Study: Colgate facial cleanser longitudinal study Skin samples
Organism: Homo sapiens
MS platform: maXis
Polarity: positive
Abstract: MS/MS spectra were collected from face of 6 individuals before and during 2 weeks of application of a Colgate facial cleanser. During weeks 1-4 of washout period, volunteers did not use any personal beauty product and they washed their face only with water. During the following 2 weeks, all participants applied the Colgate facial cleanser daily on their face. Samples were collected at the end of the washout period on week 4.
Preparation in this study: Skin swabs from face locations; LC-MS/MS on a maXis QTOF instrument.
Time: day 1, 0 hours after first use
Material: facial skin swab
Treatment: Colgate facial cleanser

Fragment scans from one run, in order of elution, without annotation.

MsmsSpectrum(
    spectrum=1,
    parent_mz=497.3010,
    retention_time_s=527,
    mz=[98.992, 101.067, 117.054, 124.072, 192.090, 193.080, 193.115, 213.093, 217.110, 220.077, 227.185, 236.228, 237.122, 243.181, 250.275, 251.233, 254.247, 270.293, 279.154, 282.279, 295.127, 299.253, 337.072, 369.186, 381.376, 383.369, 397.099, 407.259, 419.345, 476.419, 476.965, 478.364, 494.543, 495.251, 495.363, 497.305],
    intensity=[67, 112, 153, 102, 81, 127, 250, 60, 109, 63, 88, 102, 73, 83, 63, 31, 91, 58, 50, 57, 52, 93, 84, 83, 54, 97, 65, 80, 91, 68, 24, 62, 44, 89, 75, 999]
)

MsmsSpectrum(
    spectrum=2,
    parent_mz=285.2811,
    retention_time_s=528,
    mz=[89.040, 89.061, 95.090, 97.067, 117.081, 123.112, 131.089, 145.124, 163.153, 165.109, 181.168, 185.146, 205.186, 209.140, 229.135, 237.234, 239.217, 240.252, 253.196, 257.234, 257.264, 258.248, 275.253, 276.269],
    intensity=[184, 177, 248, 404, 205, 216, 237, 209, 110, 209, 202, 181, 266, 195, 131, 78, 159, 195, 124, 942, 999, 553, 124, 103]
)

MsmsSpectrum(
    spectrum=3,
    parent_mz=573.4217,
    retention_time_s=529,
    mz=[125.089, 153.127, 173.135, 192.147, 209.097, 211.145, 240.201, 253.228, 259.073, 265.153, 273.169, 277.152, 277.238, 281.268, 290.230, 315.147, 317.126, 317.186, 318.170, 319.170, 319.203, 320.153, 327.160, 337.268, 367.212, 508.249, 517.323, 519.394, 527.343, 555.397, 557.399, 559.308, 571.345, 571.453, 571.490, 573.416],
    intensity=[101, 66, 68, 95, 104, 81, 58, 58, 107, 84, 81, 77, 111, 74, 62, 73, 95, 999, 228, 280, 291, 60, 111, 114, 65, 84, 58, 87, 58, 73, 109, 62, 104, 138, 96, 912]
)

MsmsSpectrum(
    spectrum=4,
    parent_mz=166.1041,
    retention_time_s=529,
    mz=[124.080],
    intensity=[999]
)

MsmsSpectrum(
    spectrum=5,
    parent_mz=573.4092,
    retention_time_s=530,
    mz=[118.119, 127.036, 137.136, 141.087, 149.124, 189.084, 229.162, 239.117, 245.146, 261.110, 277.285, 280.185, 289.164, 291.226, 292.153, 315.152, 317.168, 318.175, 319.183, 320.178, 361.172, 372.222, 407.359, 412.311, 431.266, 481.391, 487.327, 497.303, 514.418, 530.430, 531.379, 553.414, 570.306, 571.383, 571.454, 573.401],
    intensity=[70, 46, 54, 86, 51, 59, 82, 65, 50, 72, 54, 58, 33, 73, 78, 56, 836, 399, 999, 39, 39, 69, 58, 41, 46, 59, 57, 31, 43, 38, 54, 40, 46, 45, 45, 726]
)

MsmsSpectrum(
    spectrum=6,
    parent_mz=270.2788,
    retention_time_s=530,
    mz=[95.085, 123.118, 147.118, 169.125, 174.148, 209.192, 238.230, 239.098, 251.166, 252.165],
    intensity=[306, 679, 533, 573, 959, 666, 453, 813, 999, 866]
)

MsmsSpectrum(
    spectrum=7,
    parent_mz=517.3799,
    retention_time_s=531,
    mz=[122.036, 147.119, 165.158, 169.085, 169.120, 173.083, 181.164, 191.090, 233.115, 234.125, 235.128, 236.127, 237.114, 241.200, 250.152, 259.119, 261.142, 262.190, 270.268, 306.133, 308.025, 311.186, 335.294, 372.298, 463.323, 469.311, 475.282, 481.273, 483.241, 514.585, 515.254, 515.353, 515.392, 515.429, 517.386],
    intensity=[86, 92, 80, 73, 77, 115, 77, 69, 999, 200, 311, 95, 95, 66, 56, 41, 88, 138, 56, 52, 85, 89, 77, 33, 44, 48, 92, 60, 58, 53, 159, 448, 123, 88, 763]
)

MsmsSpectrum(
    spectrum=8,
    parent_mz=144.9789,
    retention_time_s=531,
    mz=[85.063, 121.956, 122.142, 128.069, 131.958, 144.979],
    intensity=[176, 385, 78, 266, 450, 999]
)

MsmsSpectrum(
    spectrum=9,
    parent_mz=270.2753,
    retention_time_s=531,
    mz=[197.149, 200.207, 211.139, 217.166, 237.114, 251.123, 260.320],
    intensity=[413, 999, 746, 453, 466, 440, 533]
)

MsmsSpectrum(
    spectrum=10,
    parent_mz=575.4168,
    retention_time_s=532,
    mz=[95.042, 95.086, 119.083, 174.117, 189.160, 195.097, 219.037, 222.026, 225.213, 229.165, 233.119, 238.977, 243.147, 245.065, 246.188, 259.172, 270.242, 273.133, 284.021, 285.217, 285.255, 291.199, 301.189, 303.183, 317.163, 318.216, 319.197, 320.201, 325.084, 329.142, 365.133, 518.405, 527.469, 569.029, 573.402, 573.440],
    intensity=[235, 457, 331, 457, 313, 337, 391, 247, 265, 313, 475, 235, 391, 241, 259, 355, 307, 403, 331, 355, 313, 415, 247, 373, 445, 289, 914, 421, 241, 265, 373, 235, 223, 379, 999, 602]
)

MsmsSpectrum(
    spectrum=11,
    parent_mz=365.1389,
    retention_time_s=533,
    mz=[99.040, 118.087, 149.022, 183.101, 247.089, 279.258, 307.303, 335.169, 361.805, 363.156, 363.237],
    intensity=[866, 397, 926, 602, 626, 421, 626, 421, 205, 481, 999]
)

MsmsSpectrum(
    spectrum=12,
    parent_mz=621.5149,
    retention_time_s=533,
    mz=[87.039, 99.084, 115.109, 124.077, 138.097, 158.123, 175.128, 179.176, 180.106, 183.107, 207.095, 208.003, 233.170, 243.157, 253.109, 267.933, 268.980, 275.193, 288.968, 305.149, 308.210, 318.250, 331.918, 348.298, 389.324, 419.377, 435.328, 475.965, 489.354, 538.008, 557.948, 558.025, 559.036, 619.317, 619.409, 619.463],
    intensity=[405, 495, 396, 661, 405, 702, 776, 520, 479, 380, 710, 528, 999, 429, 421, 405, 537, 652, 380, 388, 826, 396, 661, 743, 429, 834, 586, 578, 520, 421, 413, 520, 545, 388, 958, 743]
)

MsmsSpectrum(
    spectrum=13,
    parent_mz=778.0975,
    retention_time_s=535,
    mz=[109.094, 117.091, 137.094, 140.084, 149.139, 175.129, 183.095, 201.171, 233.177, 235.092, 241.218, 245.150, 246.916, 265.173, 283.260, 303.149, 305.039, 317.935, 325.160, 329.956, 336.174, 337.111, 346.181, 403.346, 489.457, 561.999, 612.473, 658.490, 694.012, 694.251, 694.954, 695.017, 736.064, 737.078, 775.585, 778.103],
    intensity=[165, 106, 169, 110, 108, 151, 141, 122, 102, 102, 120, 139, 100, 183, 102, 131, 122, 157, 108, 100, 104, 114, 104, 100, 131, 177, 104, 118, 999, 126, 106, 235, 222, 130, 306, 298]
)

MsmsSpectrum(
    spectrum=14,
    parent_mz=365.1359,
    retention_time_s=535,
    mz=[109.092, 111.110, 115.112, 135.110, 167.176, 210.227, 243.172, 262.261, 268.288, 291.263, 296.232, 321.292, 331.337, 345.260, 349.344, 363.110, 363.195, 363.212, 363.317, 365.131],
    intensity=[146, 138, 204, 116, 182, 116, 141, 185, 157, 94, 58, 105, 102, 113, 254, 99, 138, 155, 199, 999]
)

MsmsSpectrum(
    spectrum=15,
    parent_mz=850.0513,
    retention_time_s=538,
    mz=[115.112, 117.093, 150.089, 175.106, 175.134, 175.988, 193.072, 227.927, 233.178, 236.951, 245.930, 248.911, 265.128, 299.925, 319.925, 337.930, 347.974, 360.948, 378.252, 431.944, 451.957, 536.407, 543.953, 563.960, 583.978, 655.975, 675.974, 676.982, 693.993, 807.995, 808.995, 809.994, 845.601, 846.597, 847.593, 850.041],
    intensity=[33, 33, 25, 25, 54, 23, 25, 39, 42, 28, 45, 30, 26, 45, 31, 25, 24, 23, 23, 25, 68, 29, 47, 65, 29, 99, 133, 25, 34, 999, 178, 33, 47, 162, 87, 501]
)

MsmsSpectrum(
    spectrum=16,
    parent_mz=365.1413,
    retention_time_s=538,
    mz=[87.033, 123.080, 142.118, 149.018, 169.068, 175.148, 177.160, 181.158, 206.123, 217.159, 221.079, 225.164, 229.157, 280.107, 295.174, 321.152, 345.287, 349.186, 363.159, 363.210],
    intensity=[503, 643, 395, 565, 379, 534, 372, 286, 503, 526, 418, 348, 372, 224, 511, 263, 263, 271, 147, 999]
)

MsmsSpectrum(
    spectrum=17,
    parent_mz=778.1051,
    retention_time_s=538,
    mz=[93.064, 95.084, 111.110, 115.073, 205.121, 220.064, 220.108, 228.199, 234.174, 245.931, 246.911, 249.187, 267.224, 295.265, 295.934, 308.974, 310.280, 319.221, 321.207, 326.192, 337.188, 338.927, 356.357, 357.967, 409.945, 513.981, 541.967, 561.957, 689.293, 693.985, 694.387, 694.988, 736.046, 775.548, 775.631, 776.535],
    intensity=[171, 73, 116, 99, 77, 83, 80, 81, 76, 89, 86, 83, 93, 70, 71, 73, 91, 99, 93, 70, 70, 77, 86, 91, 130, 73, 71, 267, 94, 999, 87, 93, 244, 136, 94, 71]
)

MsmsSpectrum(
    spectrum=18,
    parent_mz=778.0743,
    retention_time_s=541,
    mz=[87.042, 115.110, 143.108, 145.087, 175.134, 194.059, 199.168, 203.123, 204.140, 207.145, 227.201, 228.216, 230.146, 233.179, 236.963, 245.944, 251.204, 256.239, 262.159, 321.196, 331.178, 335.184, 359.250, 405.369, 415.240, 431.353, 461.292, 466.351, 521.938, 541.945, 561.948, 561.983, 693.982, 694.983, 736.030, 778.078],
    intensity=[259, 100, 146, 122, 107, 120, 152, 157, 213, 102, 372, 115, 124, 109, 109, 105, 111, 115, 133, 124, 105, 104, 109, 104, 122, 105, 102, 113, 131, 120, 181, 222, 999, 148, 609, 355]
)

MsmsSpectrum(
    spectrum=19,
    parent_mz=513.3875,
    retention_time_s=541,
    mz=[113.056, 135.106, 142.936, 145.096, 171.138, 184.090, 189.158, 190.158, 191.136, 191.184, 192.177, 193.082, 203.175, 204.186, 206.203, 217.157, 229.171, 256.191, 264.205, 265.276, 277.140, 292.199, 313.235, 318.788, 325.149, 393.339, 453.372, 454.362, 455.382, 469.316, 471.790, 496.483, 510.404, 511.265, 511.351, 511.385],
    intensity=[274, 267, 259, 120, 165, 165, 259, 139, 229, 158, 203, 180, 999, 237, 263, 244, 263, 165, 143, 173, 143, 252, 282, 184, 120, 120, 293, 207, 128, 214, 218, 45, 90, 109, 240, 466]
)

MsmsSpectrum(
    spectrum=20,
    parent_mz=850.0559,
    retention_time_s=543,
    mz=[115.107, 117.087, 153.979, 163.116, 203.130, 227.916, 228.919, 229.927, 236.955, 245.939, 246.920, 248.896, 277.945, 319.916, 319.944, 339.915, 344.929, 359.940, 391.938, 411.926, 431.957, 432.013, 503.958, 523.941, 543.962, 563.964, 583.987, 655.981, 675.976, 677.016, 694.001, 695.986, 807.992, 808.101, 808.914, 808.982],
    intensity=[28, 56, 31, 32, 31, 43, 31, 28, 40, 85, 29, 34, 28, 30, 27, 32, 33, 33, 33, 36, 36, 32, 27, 46, 48, 96, 27, 71, 195, 48, 29, 41, 999, 176, 35, 219]
)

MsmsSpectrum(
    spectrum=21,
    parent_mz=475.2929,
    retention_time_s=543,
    mz=[123.078, 124.084, 186.142, 208.108, 223.159, 233.045, 238.281, 247.167, 251.047, 252.052, 269.051, 283.150, 307.107, 307.146, 307.184, 308.106, 308.159, 310.108, 311.286, 319.265, 325.131, 347.049, 363.167, 364.170, 364.188, 365.182, 419.234, 419.294, 420.231, 421.223, 423.283, 438.212, 456.862, 473.205, 473.291, 475.290],
    intensity=[72, 173, 73, 62, 69, 82, 98, 72, 999, 397, 120, 54, 570, 212, 68, 231, 50, 85, 72, 60, 84, 50, 686, 147, 156, 46, 689, 91, 287, 81, 32, 50, 65, 59, 112, 649]
)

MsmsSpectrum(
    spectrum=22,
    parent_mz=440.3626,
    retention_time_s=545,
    mz=[95.091, 97.032, 99.049, 121.074, 124.091, 131.090, 157.132, 185.133, 199.191, 207.158, 225.171, 239.180, 245.114, 255.204, 255.238, 271.239, 286.251, 287.224, 288.190, 297.243, 333.256, 341.251, 367.341, 369.188, 401.406, 407.365, 408.263, 408.354, 413.195, 420.175, 425.298, 425.334, 425.379, 426.351, 438.421, 438.451],
    intensity=[291, 258, 360, 168, 237, 266, 143, 143, 274, 164, 295, 201, 201, 999, 311, 209, 229, 160, 237, 340, 172, 168, 209, 217, 209, 217, 131, 242, 217, 168, 172, 151, 197, 176, 217, 262]
)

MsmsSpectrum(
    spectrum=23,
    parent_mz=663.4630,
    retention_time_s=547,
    mz=[101.096, 117.087, 167.099, 171.142, 175.129, 175.143, 183.094, 207.002, 207.104, 227.203, 243.169, 251.034, 251.054, 287.193, 307.104, 307.132, 327.077, 328.086, 334.235, 363.186, 369.210, 383.148, 384.132, 439.223, 440.223, 495.099, 495.269, 495.339, 496.293, 551.348, 552.360, 607.341, 607.388, 608.418, 661.534, 663.454],
    intensity=[84, 120, 128, 92, 101, 89, 127, 100, 113, 88, 92, 84, 105, 81, 104, 141, 455, 194, 95, 116, 98, 435, 92, 777, 131, 107, 608, 255, 150, 380, 162, 87, 427, 204, 81, 999]
)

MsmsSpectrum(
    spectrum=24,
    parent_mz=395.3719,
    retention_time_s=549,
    mz=[101.060, 107.083, 114.090, 145.099, 179.172, 181.125, 183.132, 189.158, 194.073, 203.177, 205.108, 208.106, 209.150, 223.232, 231.164, 255.152, 289.295, 307.143, 316.299, 319.269, 341.252, 349.220, 375.239, 376.252, 377.334, 393.261, 393.355],
    intensity=[681, 522, 761, 227, 534, 999, 681, 295, 227, 352, 431, 874, 284, 726, 170, 567, 488, 431, 420, 170, 375, 511, 318, 193, 363, 635, 159]
)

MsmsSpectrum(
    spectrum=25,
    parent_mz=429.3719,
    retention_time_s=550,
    mz=[119.082, 124.084, 139.070, 147.041, 163.067, 163.106, 165.089, 166.091, 177.082, 189.129, 191.104, 203.122, 205.119, 267.153, 309.201, 391.240, 401.372, 409.325, 413.297, 427.147, 427.285, 427.341, 427.401, 429.376],
    intensity=[124, 242, 121, 37, 135, 214, 478, 129, 101, 135, 220, 166, 104, 158, 118, 59, 110, 144, 68, 68, 284, 144, 84, 999]
)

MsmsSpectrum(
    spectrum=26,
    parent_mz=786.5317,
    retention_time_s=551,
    mz=[101.057, 117.087, 123.087, 124.085, 125.086, 173.116, 175.131, 194.101, 222.809, 225.108, 233.171, 307.108, 327.045, 327.069, 328.090, 364.173, 383.134, 383.213, 385.147, 424.374, 439.202, 440.198, 495.267, 496.281, 497.280, 551.325, 552.327, 607.390, 608.387, 609.395, 663.449, 664.457, 665.445, 783.547, 784.567, 786.524],
    intensity=[39, 69, 64, 999, 61, 31, 34, 31, 40, 47, 54, 45, 36, 90, 45, 42, 97, 36, 30, 37, 101, 54, 212, 153, 41, 241, 205, 159, 133, 34, 424, 285, 79, 31, 62, 162]
)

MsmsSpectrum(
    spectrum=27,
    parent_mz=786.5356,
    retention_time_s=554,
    mz=[99.079, 101.094, 117.081, 123.090, 124.086, 125.087, 171.138, 173.153, 183.101, 219.985, 233.180, 251.046, 267.130, 273.213, 307.235, 327.074, 383.143, 389.260, 439.201, 440.209, 467.374, 470.331, 495.261, 496.271, 551.323, 552.358, 607.393, 608.409, 663.350, 663.451, 664.460, 665.447, 666.472, 782.609, 783.624, 786.529],
    intensity=[33, 30, 40, 23, 999, 56, 42, 55, 26, 43, 31, 31, 24, 26, 27, 86, 155, 41, 139, 68, 28, 26, 189, 78, 83, 64, 174, 23, 28, 648, 285, 95, 29, 30, 25, 148]
)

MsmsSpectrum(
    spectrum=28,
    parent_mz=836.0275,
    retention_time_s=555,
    mz=[99.076, 115.077, 117.088, 175.099, 198.123, 203.122, 232.099, 233.181, 261.188, 269.254, 281.232, 283.260, 291.225, 292.208, 308.260, 309.278, 310.281, 323.289, 328.969, 359.037, 445.276, 475.280, 543.406, 635.962, 639.469, 655.972, 663.433, 667.351, 675.967, 691.417, 694.962, 808.019, 809.011, 832.578, 832.667, 836.028],
    intensity=[195, 273, 226, 340, 238, 297, 164, 152, 226, 156, 226, 148, 160, 258, 183, 207, 168, 254, 152, 203, 269, 215, 172, 207, 140, 207, 308, 172, 581, 152, 148, 503, 191, 164, 148, 999]
)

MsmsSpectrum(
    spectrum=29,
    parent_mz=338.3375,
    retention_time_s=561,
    mz=[107.081, 119.087, 124.082, 127.073, 147.117, 163.888, 209.156, 245.231, 265.216, 265.253, 293.167, 320.159, 322.311, 336.333],
    intensity=[457, 867, 999, 421, 783, 289, 891, 746, 891, 867, 445, 795, 674, 650]
)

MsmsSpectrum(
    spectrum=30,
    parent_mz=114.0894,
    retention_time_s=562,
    mz=[114.059, 114.092, 114.138],
    intensity=[296, 999, 362]
)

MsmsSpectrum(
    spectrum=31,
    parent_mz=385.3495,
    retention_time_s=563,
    mz=[98.982, 109.065, 120.081, 161.131, 168.117, 175.155, 181.127, 183.109, 186.132, 225.129, 233.205, 245.228, 256.134, 283.100, 309.215, 326.219, 338.248, 338.298, 338.355, 339.348, 365.243, 367.344, 383.151, 383.283, 385.352],
    intensity=[71, 270, 106, 76, 141, 105, 56, 106, 101, 70, 86, 51, 76, 71, 146, 66, 55, 50, 76, 123, 58, 101, 81, 101, 999]
)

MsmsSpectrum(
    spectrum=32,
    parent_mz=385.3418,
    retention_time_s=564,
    mz=[95.091, 97.063, 111.078, 114.052, 133.105, 153.104, 157.091, 163.117, 163.158, 167.152, 171.121, 174.140, 175.124, 177.170, 209.172, 217.106, 217.159, 247.156, 254.193, 261.259, 283.128, 283.191, 297.155, 311.248, 321.297, 326.178, 327.088, 338.335, 343.002, 349.153, 357.236, 365.217, 367.315, 383.174, 383.315, 385.346],
    intensity=[83, 388, 62, 87, 82, 80, 175, 80, 73, 63, 100, 70, 73, 94, 68, 63, 89, 85, 54, 63, 75, 54, 63, 66, 38, 76, 37, 175, 68, 42, 100, 86, 65, 44, 101, 999]
)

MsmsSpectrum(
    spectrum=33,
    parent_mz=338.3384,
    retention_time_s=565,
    mz=[99.076, 100.078, 107.075, 123.079, 165.096, 191.175, 197.186, 217.042, 229.142, 249.100, 254.287, 279.180, 293.194, 319.177, 321.199, 321.306, 336.247, 338.337],
    intensity=[123, 168, 182, 36, 97, 76, 189, 107, 135, 50, 189, 80, 80, 206, 69, 227, 163, 999]
)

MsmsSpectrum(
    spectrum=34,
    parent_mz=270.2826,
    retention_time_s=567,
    mz=[125.116, 153.101, 167.119, 187.070, 211.088, 211.130, 211.195, 215.140, 235.172, 254.172, 268.251],
    intensity=[999, 461, 584, 538, 830, 630, 938, 707, 738, 553, 461]
)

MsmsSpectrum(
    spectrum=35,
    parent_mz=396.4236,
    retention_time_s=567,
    mz=[87.046, 125.097, 133.881, 135.076, 147.115, 148.058, 174.144, 199.091, 200.153, 201.170, 284.257, 298.320, 299.160, 321.226, 343.234, 353.289, 358.220, 378.327],
    intensity=[999, 485, 815, 359, 330, 359, 786, 427, 630, 233, 136, 272, 562, 485, 562, 320, 407, 495]
)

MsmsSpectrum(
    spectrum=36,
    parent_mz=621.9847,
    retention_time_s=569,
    mz=[135.106, 183.104, 219.164, 236.235, 238.252, 244.916, 253.147, 254.234, 267.937, 270.908, 270.979, 287.937, 289.965, 291.249, 292.932, 299.083, 311.200, 317.269, 319.211, 331.928, 376.390, 393.907, 413.969, 414.021, 455.995, 476.010, 476.993, 540.007, 541.036, 541.970, 557.993, 567.503, 619.395, 619.438, 619.499, 620.352],
    intensity=[582, 434, 365, 417, 408, 539, 417, 417, 382, 530, 391, 504, 374, 434, 461, 426, 426, 434, 504, 469, 417, 539, 374, 478, 895, 556, 469, 999, 521, 695, 391, 434, 504, 452, 391, 374]
)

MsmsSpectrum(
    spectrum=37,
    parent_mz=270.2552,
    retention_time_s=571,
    mz=[133.085, 193.104, 195.117, 229.020, 235.140, 252.196, 254.198, 268.247, 270.251],
    intensity=[221, 131, 111, 93, 97, 145, 108, 115, 999]
)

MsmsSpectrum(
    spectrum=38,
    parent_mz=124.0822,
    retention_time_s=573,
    mz=[83.052],
    intensity=[999]
)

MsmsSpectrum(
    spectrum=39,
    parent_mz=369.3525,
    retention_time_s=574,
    mz=[91.069, 97.100, 97.118, 109.108, 119.083, 128.158, 147.116, 149.131, 155.110, 161.144, 164.137, 165.163, 175.146, 177.140, 182.123, 190.166, 193.123, 203.173, 215.179, 215.204, 217.202, 229.145, 229.194, 229.233, 255.093, 261.271, 262.280, 268.287, 273.299, 285.089, 287.284, 304.160, 315.194, 351.207, 367.336, 369.356],
    intensity=[89, 66, 100, 102, 140, 116, 126, 96, 91, 154, 74, 151, 177, 94, 99, 103, 72, 63, 62, 106, 94, 99, 86, 88, 100, 103, 80, 108, 71, 117, 193, 128, 82, 85, 71, 999]
)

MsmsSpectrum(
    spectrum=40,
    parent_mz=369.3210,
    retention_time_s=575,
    mz=[95.080, 95.090, 109.089, 121.094, 123.106, 125.116, 130.168, 135.100, 135.116, 147.098, 147.124, 149.117, 159.098, 161.098, 161.128, 161.142, 162.117, 163.113, 165.061, 175.094, 175.133, 177.112, 177.153, 191.172, 195.153, 215.121, 217.172, 239.131, 243.200, 249.071, 259.214, 259.266, 261.186, 273.241, 273.276, 316.160],
    intensity=[311, 302, 412, 364, 302, 438, 302, 416, 491, 666, 544, 337, 316, 302, 425, 359, 311, 482, 337, 320, 999, 342, 648, 487, 333, 320, 728, 311, 307, 324, 368, 329, 333, 311, 579, 316]
)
